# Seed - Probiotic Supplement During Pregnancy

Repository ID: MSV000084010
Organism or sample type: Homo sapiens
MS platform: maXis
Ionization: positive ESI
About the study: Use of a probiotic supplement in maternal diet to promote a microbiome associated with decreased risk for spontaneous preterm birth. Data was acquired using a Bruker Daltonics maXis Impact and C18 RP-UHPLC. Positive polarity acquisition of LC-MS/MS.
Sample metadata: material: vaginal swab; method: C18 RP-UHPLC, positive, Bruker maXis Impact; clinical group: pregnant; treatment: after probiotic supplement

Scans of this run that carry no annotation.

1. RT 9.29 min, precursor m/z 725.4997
725.5014 | 100
337.1089 | 12
284.8106 | 8
720.7447 | 6

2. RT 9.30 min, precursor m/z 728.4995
728.4991 | 100
725.8333 | 17
725.4983 | 15
726.1666 | 11
726.5048 | 7
726.8334 | 3
725.1391 | 1
184.0701 | 1
337.1026 | 1
184.8884 | 1
284.8118 | 1

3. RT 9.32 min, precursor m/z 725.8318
725.8326 | 100
184.8872 | 6

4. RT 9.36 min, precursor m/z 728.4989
725.4979 | 100
725.8328 | 96
726.1679 | 86
728.4976 | 68
726.5010 | 30
726.8419 | 13
184.0719 | 6
725.1517 | 6
725.7512 | 4
685.4335 | 3

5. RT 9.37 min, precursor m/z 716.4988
713.4781 | 100
713.9762 | 78
714.4753 | 59
438.2824 | 17
115.0730 | 15
714.9773 | 15
409.2608 | 11
387.2327 | 11
690.9740 | 11
409.7650 | 7
389.2543 | 7
679.4594 | 7
380.2394 | 7
184.0747 | 6
621.4318 | 6
496.8437 | 6
467.3105 | 6
496.3269 | 6
583.3877 | 6
379.2371 | 6
184.8893 | 5
429.2726 | 5

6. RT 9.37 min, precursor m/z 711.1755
690.9692 | 100
709.4656 | 97
166.1236 | 84
117.0905 | 69
108.0825 | 61
708.1680 | 58
561.3483 | 52
709.6100 | 52
233.1793 | 51
690.4652 | 50
284.8136 | 50
512.5016 | 50

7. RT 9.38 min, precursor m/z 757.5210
757.5200 | 100
184.0702 | 7
284.8166 | 4
80.9467 | 3

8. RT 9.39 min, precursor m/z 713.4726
713.4756 | 100
447.2941 | 11
108.0835 | 8
157.1187 | 5
679.4525 | 5
691.4778 | 5
195.1466 | 5
371.2411 | 4
690.9745 | 4
467.3040 | 4
621.4274 | 3
81.0299 | 3
255.1526 | 3

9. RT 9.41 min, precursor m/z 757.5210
757.5210 | 100
184.0721 | 5
284.8120 | 1

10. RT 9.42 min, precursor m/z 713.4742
713.4767 | 100
175.1315 | 19
447.2923 | 15
117.0880 | 11
467.3087 | 11
438.2876 | 10
505.3304 | 10
184.0752 | 9
108.0833 | 8
438.7849 | 8
467.7989 | 8
563.3825 | 8
262.2518 | 8
313.1975 | 7
184.8877 | 6
496.3314 | 6
525.3497 | 6
690.4676 | 6
709.9718 | 6
254.2457 | 6

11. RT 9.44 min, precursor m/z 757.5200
757.5203 | 100
184.0731 | 1

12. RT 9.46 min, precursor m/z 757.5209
757.5213 | 100
184.0722 | 1

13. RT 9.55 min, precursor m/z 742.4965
742.4976 | 100
184.0714 | 5
726.1715 | 5
389.2551 | 5
190.8999 | 4
720.0016 | 4
184.8918 | 4
725.4971 | 4
719.4879 | 4

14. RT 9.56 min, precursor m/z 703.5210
355.0710 | 100
184.0707 | 86
117.0878 | 35
429.0867 | 35
299.0628 | 34
356.0692 | 32
223.0643 | 28
225.0398 | 26
371.0992 | 24
266.9969 | 22
285.0101 | 19
341.0117 | 17
157.1205 | 16
99.0780 | 16
357.0659 | 15
233.1761 | 13
281.0530 | 13
361.0205 | 13
563.5363 | 13
445.1188 | 12
175.1301 | 12

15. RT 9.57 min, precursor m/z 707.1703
707.1699 | 100
357.0634 | 3
356.0683 | 2
355.0689 | 2
184.0710 | 1
115.0730 | 1
99.0786 | 1
175.1331 | 1
223.0612 | 1
283.0487 | 1
157.1196 | 1
505.3255 | 1
87.0423 | 1
108.0847 | 1
373.1000 | 1
117.0892 | 1
281.0534 | 1
291.2150 | 1
432.0909 | 1
341.0146 | 1
224.0624 | 1
81.0305 | 1

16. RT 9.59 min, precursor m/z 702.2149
355.0704 | 100
223.0612 | 46
356.0717 | 41
359.0285 | 32
281.0528 | 30
341.0227 | 29
184.0716 | 26
429.0837 | 24
117.0888 | 24
299.0567 | 22
266.9985 | 22
285.0092 | 21
371.1017 | 18
73.0458 | 16
224.0612 | 14
372.0978 | 12
207.0289 | 12
357.0676 | 11
175.1310 | 10
233.1754 | 10
225.0412 | 10
300.0593 | 10

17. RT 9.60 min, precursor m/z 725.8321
725.8320 | 100
284.8124 | 1
337.1033 | 1
389.2539 | 1

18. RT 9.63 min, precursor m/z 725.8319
725.8314 | 100
284.8125 | 1
409.2631 | 1

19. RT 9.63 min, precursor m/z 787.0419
787.0430 | 100
785.5362 | 5
284.8114 | 1
184.0708 | 1
784.5242 | 1
505.3233 | 1

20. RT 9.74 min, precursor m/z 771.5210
771.5180 | 100
115.0731 | 10
621.4153 | 8
447.2942 | 8
285.8081 | 7
503.3210 | 6
769.1962 | 6
184.8875 | 5
505.3317 | 5
725.8324 | 4
737.5099 | 4
748.5226 | 4
769.5240 | 4
387.2369 | 4
175.1347 | 4
389.2483 | 4
563.3795 | 4
769.8552 | 4

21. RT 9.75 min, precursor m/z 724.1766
585.5267 | 100
496.8223 | 90
563.3754 | 79
721.4960 | 70

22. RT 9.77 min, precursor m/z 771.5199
771.5181 | 100
725.8304 | 7
769.1886 | 6
389.2488 | 5
445.2733 | 4

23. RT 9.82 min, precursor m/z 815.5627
815.5626 | 100
337.1015 | 1

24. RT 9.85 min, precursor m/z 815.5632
815.5630 | 100
814.5578 | 7
815.0576 | 6
815.4279 | 1
815.7169 | 1

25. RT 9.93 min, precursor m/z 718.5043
467.3066 | 100
438.2856 | 85
496.3306 | 60
409.2648 | 58
447.2920 | 44
525.3522 | 43
117.0880 | 42
380.2456 | 39
438.7848 | 38
389.2506 | 38
583.3923 | 37
525.8503 | 37
467.8072 | 36
351.2257 | 33
554.3715 | 32
496.8335 | 31
505.3378 | 23
409.7666 | 21
233.1769 | 21
439.2900 | 20
679.4526 | 20
380.7471 | 19

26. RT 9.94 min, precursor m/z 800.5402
800.5400 | 100
389.2489 | 14
117.0891 | 13
505.3268 | 12
679.4594 | 11
186.1225 | 11
563.3738 | 9
795.5378 | 9
621.4302 | 9
737.5086 | 9
447.2936 | 8
445.2797 | 7
503.3140 | 7
561.3663 | 7
157.1010 | 7
157.1220 | 6
115.0726 | 6
175.1287 | 5
735.4971 | 5
562.3629 | 5
564.3748 | 5
429.2818 | 5

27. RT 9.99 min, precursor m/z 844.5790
844.5793 | 100
842.2513 | 10
337.1054 | 6
115.9613 | 4
842.5892 | 4
184.0753 | 3

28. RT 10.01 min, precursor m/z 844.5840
844.5829 | 100
841.9142 | 4
841.5635 | 2
842.2443 | 2
337.0990 | 1

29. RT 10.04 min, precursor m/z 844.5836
844.5842 | 100
841.9188 | 2
841.5773 | 1
842.5755 | 1
842.2491 | 1
842.9086 | 1
284.8101 | 1
186.1248 | 1
190.9004 | 1

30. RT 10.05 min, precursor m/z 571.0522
571.0500 | 100
569.4525 | 6
107.9675 | 5
447.2925 | 5

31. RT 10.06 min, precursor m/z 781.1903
781.1902 | 100
355.0706 | 8
357.0674 | 6
725.8328 | 6
726.1649 | 5
725.4965 | 5
223.0651 | 4
356.0695 | 4
341.0190 | 3
726.4936 | 2
373.0985 | 2
299.0633 | 2
300.0593 | 2
301.0572 | 2
431.0813 | 2
184.0720 | 2
430.0836 | 2
359.0280 | 2
282.0510 | 2
360.0311 | 2
281.0482 | 1
342.0170 | 1

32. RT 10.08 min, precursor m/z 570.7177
570.7171 | 100
174.0716 | 4
284.8131 | 3
123.0410 | 3

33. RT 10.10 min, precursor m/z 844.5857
844.5841 | 100
841.9166 | 1
841.6069 | 1

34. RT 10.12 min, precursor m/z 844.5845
844.5825 | 100
842.6182 | 1
842.2603 | 1
447.2917 | 1
841.9299 | 1
841.5945 | 1
842.9197 | 1
737.4977 | 1

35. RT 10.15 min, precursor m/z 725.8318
725.8298 | 100
117.0921 | 2
87.0421 | 2
679.4745 | 2
81.0282 | 2
190.8977 | 1
505.3363 | 1
99.0769 | 1

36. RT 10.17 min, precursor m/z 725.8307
725.8329 | 100
175.1325 | 5
87.0417 | 5
262.2524 | 3
108.0846 | 2
452.7767 | 2
115.0740 | 2
685.4305 | 1
423.7621 | 1
117.0853 | 1

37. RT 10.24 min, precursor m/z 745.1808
745.1794 | 100
744.8442 | 72
745.5122 | 67
744.5118 | 12
744.1714 | 12

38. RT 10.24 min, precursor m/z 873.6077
873.6049 | 100
190.8999 | 2

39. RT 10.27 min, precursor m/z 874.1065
874.1058 | 100
872.5953 | 13
190.9006 | 2
505.3305 | 1
186.1187 | 1
506.3464 | 1

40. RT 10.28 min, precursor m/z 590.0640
590.0641 | 100
142.9368 | 19
511.2794 | 2
387.2318 | 2

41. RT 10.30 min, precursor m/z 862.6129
117.0887 | 100
447.2902 | 61
505.3369 | 60
621.4246 | 51
389.2486 | 49
679.4589 | 45
186.1219 | 42
737.5022 | 40
563.3769 | 38
175.1309 | 29
859.0841 | 27
99.0786 | 26
795.5496 | 23
157.1202 | 19
738.5073 | 18
680.4693 | 16
233.1718 | 16
796.5442 | 16
429.2822 | 14
853.5978 | 14
313.1958 | 14
793.5267 | 14

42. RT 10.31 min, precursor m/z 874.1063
874.1061 | 100
872.5979 | 8
190.9029 | 1
447.2900 | 1

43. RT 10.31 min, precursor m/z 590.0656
590.0638 | 100
142.9364 | 27
177.1211 | 2
281.0569 | 2
247.0466 | 2
163.0663 | 2

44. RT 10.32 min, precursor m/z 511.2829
142.9373 | 100
363.7876 | 17
318.7945 | 12
408.7917 | 10
379.7916 | 7
316.7933 | 6
336.8125 | 6
325.8043 | 5
381.7913 | 5

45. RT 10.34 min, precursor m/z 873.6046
873.6042 | 100
190.8977 | 1
679.4551 | 1
117.0882 | 1

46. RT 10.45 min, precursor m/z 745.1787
745.1796 | 100
738.5005 | 1
117.0889 | 1
467.3023 | 1
313.1989 | 1
447.2929 | 1
739.5961 | 1
438.7899 | 1
337.1017 | 1

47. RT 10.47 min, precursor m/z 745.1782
745.1780 | 100
505.3328 | 1
679.4575 | 1
190.9015 | 1
233.1090 | 1
389.2578 | 1
467.3104 | 1
525.3517 | 1
621.4050 | 1
743.6191 | 1
244.1641 | 1
447.2871 | 1
737.5009 | 1
328.1861 | 1

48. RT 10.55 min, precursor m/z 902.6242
902.6261 | 100
175.1352 | 1
505.3374 | 1

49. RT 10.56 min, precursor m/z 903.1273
903.1269 | 100
901.6089 | 4
563.3876 | 1
621.4110 | 1

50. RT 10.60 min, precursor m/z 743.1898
467.3123 | 100
679.4609 | 90
174.0689 | 85
438.7923 | 75
389.2537 | 75
739.6180 | 75
101.0943 | 74
496.3273 | 74
447.2826 | 67
203.0947 | 62
186.1224 | 55
410.2652 | 55
401.2436 | 52
737.4994 | 52
380.2422 | 47

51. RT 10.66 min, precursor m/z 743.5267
232.1123 | 100
299.0564 | 85
117.9566 | 70
467.3010 | 65
99.0788 | 62
438.7931 | 61
467.8211 | 59
525.3475 | 49
203.0888 | 47
496.3191 | 47
447.2834 | 47
429.0817 | 46
438.2895 | 45
713.4092 | 44

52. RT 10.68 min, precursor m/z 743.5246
117.0888 | 100
155.0765 | 81
157.1213 | 81
743.5255 | 65
233.1078 | 57
409.2636 | 56
438.2947 | 52

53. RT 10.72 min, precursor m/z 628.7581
628.7582 | 100
355.0652 | 7
117.9566 | 6
174.0690 | 4
223.0682 | 3
190.8981 | 3
356.0739 | 3

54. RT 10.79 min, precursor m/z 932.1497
932.1467 | 100
930.6190 | 3
117.9605 | 2

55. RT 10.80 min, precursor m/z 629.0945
629.0931 | 100
355.0679 | 2
233.1066 | 2
175.0677 | 1
232.1075 | 1
117.9574 | 1
447.2943 | 1
191.0169 | 1
223.0637 | 1
357.0697 | 1
281.0515 | 1
627.5790 | 1
505.3273 | 1
621.4214 | 1
115.0743 | 1
155.0772 | 1

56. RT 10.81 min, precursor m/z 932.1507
932.1464 | 100
930.6426 | 3
117.9586 | 3

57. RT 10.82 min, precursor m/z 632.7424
629.4276 | 100
629.7621 | 46
629.0937 | 34
630.0931 | 15
630.4252 | 9
628.7623 | 5
481.2275 | 3
268.8793 | 3
108.0827 | 3
175.1284 | 2

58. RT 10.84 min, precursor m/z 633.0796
629.7627 | 100
629.4272 | 69
630.0966 | 41
630.4369 | 17
629.0869 | 13
252.8598 | 6
115.9610 | 6
481.2289 | 6
175.0684 | 5

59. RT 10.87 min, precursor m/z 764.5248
764.5222 | 100
117.9567 | 4

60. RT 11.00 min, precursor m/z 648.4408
648.4412 | 100
337.1075 | 6
447.2867 | 2
